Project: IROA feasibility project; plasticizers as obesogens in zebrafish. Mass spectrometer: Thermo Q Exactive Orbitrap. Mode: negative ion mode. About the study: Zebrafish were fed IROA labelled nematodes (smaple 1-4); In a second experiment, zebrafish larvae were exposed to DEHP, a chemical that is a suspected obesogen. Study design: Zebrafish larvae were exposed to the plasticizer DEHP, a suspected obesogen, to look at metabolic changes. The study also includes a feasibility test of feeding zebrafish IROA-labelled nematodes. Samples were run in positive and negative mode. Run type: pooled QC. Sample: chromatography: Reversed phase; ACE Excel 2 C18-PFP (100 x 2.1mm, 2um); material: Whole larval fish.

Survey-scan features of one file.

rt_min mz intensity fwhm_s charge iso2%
2.24 76.039 1.4e5 3 - -
2.24 123.037 6.0e4 3 - -
2.24 140.968 1.5e4 2 - -
2.25 189.020 1.1e5 4 - -
2.25 211.002 4.8e4 4 - -
2.25 204.986 5.3e4 3 - -
2.25 114.019 4.2e4 16 - -
2.25 98.024 2.4e4 55 - -
2.25 183.032 1.7e4 3 - -
2.25 143.014 3.7e4 3 - -
2.25 341.055 1.8e4 3 - -
2.25 118.023 1.6e4 3 - -
2.26 100.988 5.4e4 3 - -
2.27 227.020 3.4e4 3 - -
2.27 198.894 2.8e4 6 - -
2.27 100.988 5.3e4 1 - -
2.27 115.015 2.1e4 10 - -
2.27 536.897 1.6e4 1 - -
2.29 198.894 2.7e4 2 - -
2.29 239.021 2.2e4 2 - -
2.30 302.996 1.7e4 1 - -
2.30 89.076 1.4e5 1 - -
2.30 88.901 1.1e5 3 - -
2.30 440.886 1.9e4 2 - -
2.30 102.948 1.6e4 4 - -
2.30 230.975 1.8e4 5 - -
2.31 117.114 1.8e4 2 - -
2.32 313.945 1.6e4 2 - -
2.32 124.007 1.8e4 4 - -
2.36 196.941 1.8e4 8 - -
2.36 179.029 2.0e4 3 - -
2.37 162.839 1.5e4 2 - -
2.38 308.915 2.0e4 3 - -
2.38 180.999 1.8e4 7 - -
2.39 197.940 1.8e4 1 - -
2.39 127.999 1.6e4 1 - -
2.39 128.035 1.5e4 1 - -
2.40 117.114 1.5e4 3 - -
2.41 330.922 1.8e4 5 - -
2.42 446.899 1.8e4 1 - -
2.42 229.963 2.1e4 6 - -
2.42 269.854 1.6e4 2 - -
2.43 148.943 1.8e4 9 - -
2.44 318.829 1.7e4 3 - -
2.44 231.978 2.2e4 7 - -
2.44 197.940 1.6e4 3 - -
2.44 211.981 2.0e4 4 - -
2.46 112.989 1.8e4 2 - -
2.46 263.939 2.0e4 1 - -
2.47 170.921 1.8e4 2 - -
2.47 144.945 2.2e4 5 - -
2.48 100.985 2.5e4 15 - -
2.48 226.928 2.1e4 3 - -
2.48 230.975 1.9e4 2 - -
2.50 88.901 1.5e5 1 - -
2.50 270.107 3.6e4 3 - -
2.51 140.150 9.1e4 4 1 -
2.51 208.138 4.4e4 3 - -
2.52 344.880 1.9e4 1 - -
2.52 160.842 1.8e4 7 - -
2.52 308.930 1.8e4 5 - -
2.52 92.025 1.7e4 2 - -
2.53 117.114 1.7e4 3 - -
2.54 89.077 5.6e4 3 - -
2.54 119.947 1.8e4 6 - -
2.54 97.004 1.7e4 6 - -
2.54 266.065 7.6e4 4 - -
2.54 282.037 2.2e4 3 - -
2.54 290.045 1.6e4 2 - -
2.55 89.074 1.4e5 2 - -
2.55 130.087 7.8e4 4 - -
2.55 198.074 2.6e4 4 - -
2.55 260.046 2.5e4 4 - -
2.55 310.056 2.2e4 3 - -
2.55 334.053 2.0e4 3 - -
2.55 88.899 1.4e5 2 - -
2.55 238.877 2.8e4 1 - -
2.55 103.999 1.9e4 4 - -
2.55 111.020 1.6e4 4 - -
2.56 219.893 2.2e4 1 - -
2.56 204.095 1.1e5 4 - -
2.56 162.839 1.7e4 6 - -
2.56 352.931 1.7e4 2 - -
2.56 146.966 1.6e4 13 - -
2.56 148.943 1.8e4 3 - -
2.57 246.970 2.3e4 8 - -
2.58 113.035 1.6e4 5 - -
2.58 196.941 1.6e4 4 - -
2.59 246.944 2.9e4 19 - -
2.59 242.906 1.9e4 2 - -
2.59 290.933 1.7e4 4 - -
2.62 112.989 1.6e4 4 - -
2.63 78.958 2.4e4 8 - -
2.64 446.899 1.6e4 2 - -
2.64 189.999 1.6e4 3 - -
2.64 102.948 1.5e4 2 - -
2.65 230.975 1.6e4 2 - -
2.65 88.899 1.3e5 4 - -
2.65 231.932 1.8e4 4 - -
2.67 88.901 9.1e4 1 - -
